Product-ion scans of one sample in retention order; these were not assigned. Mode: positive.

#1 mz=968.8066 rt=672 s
**Large (over 50%)** 369.351 968.816
**Medium (10 to 50%)** 951.780 583.436
**Small (up to 10%)** 951.735 603.537

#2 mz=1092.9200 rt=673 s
**Large (over 50%)** 1092.914 1027.829 997.794
**Medium (10 to 50%)** 1057.885 775.550
**Small (up to 10%)** 943.789 1039.868 1075.887 1045.830 989.836 523.265 1024.561 505.263 989.818 369.346 1057.816 1039.616 1030.866

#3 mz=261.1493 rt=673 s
**Large (over 50%)** 98.976
**Medium (10 to 50%)** 141.036 159.998 140.002 158.994 201.063 226.185 99.980
**Small (up to 10%)** 101.013 201.035 178.048 141.003 159.971 160.037 220.060 159.051 158.018

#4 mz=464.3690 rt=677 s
**Large (over 50%)** 464.375 74.098
**Medium (10 to 50%)** 447.123 343.017 88.113 431.097
**Small (up to 10%)** 149.024 447.350 342.022 341.024 429.091 429.375 223.064 447.376 149.043 446.374 167.038 326.973

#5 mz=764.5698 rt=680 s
**Large (over 50%)** 764.572
**Medium (10 to 50%)** 102.128 579.527
**Small (up to 10%)** 729.756 184.073 747.798 747.773 729.794

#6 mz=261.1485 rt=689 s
**Large (over 50%)** 98.976 160.002
**Medium (10 to 50%)** 99.978 201.022 158.994 177.010 141.037 201.060 160.037 141.002 140.002 220.057 159.972 157.004 124.114 116.984 192.963
**Small (up to 10%)** 159.029

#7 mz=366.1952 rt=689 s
**Large (over 50%)** 279.095 88.114
**Medium (10 to 50%)** 366.200 201.046
**Small (up to 10%)** 313.243 331.260 349.299 349.260 295.228 219.064 102.130 149.023

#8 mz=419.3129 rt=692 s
**Large (over 50%)** 149.022
**Medium (10 to 50%)** 402.344 384.327 358.956 167.032 293.177 127.146 256.960 256.994
**Small (up to 10%)** 147.034 85.098 57.073 71.087 383.324 123.093 275.163 88.109

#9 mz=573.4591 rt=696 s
**Large (over 50%)** 573.453
**Medium (10 to 50%)** 59.061
**Small (up to 10%)** 182.192 538.497 182.186

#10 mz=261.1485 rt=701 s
**Large (over 50%)** 98.976
**Medium (10 to 50%)** 99.978 160.002 140.002 201.019 141.006 158.996 141.040 160.033 201.060 116.982 159.030
**Small (up to 10%)** 88.114 159.046 177.044 178.046 217.026 200.019

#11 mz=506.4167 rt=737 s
**Large (over 50%)** 116.144
**Medium (10 to 50%)** 506.418 88.113
**Small (up to 10%)** 102.129

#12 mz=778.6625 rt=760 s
**Large (over 50%)** 743.621 778.657
**Medium (10 to 50%)** 761.630 491.340 473.327 221.048
**Small (up to 10%)** 237.043 725.620 489.325 461.294 479.305 731.587 507.332 760.632 209.012 239.058 116.144

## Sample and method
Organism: Rattus norvegicus
Method: reversed phase LC-QTOF
Time: 52 weeks of diet
Treatment: ad libitum feeding
Genotype: high capacity runner
Material: plasma
Feeding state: Fast
Project: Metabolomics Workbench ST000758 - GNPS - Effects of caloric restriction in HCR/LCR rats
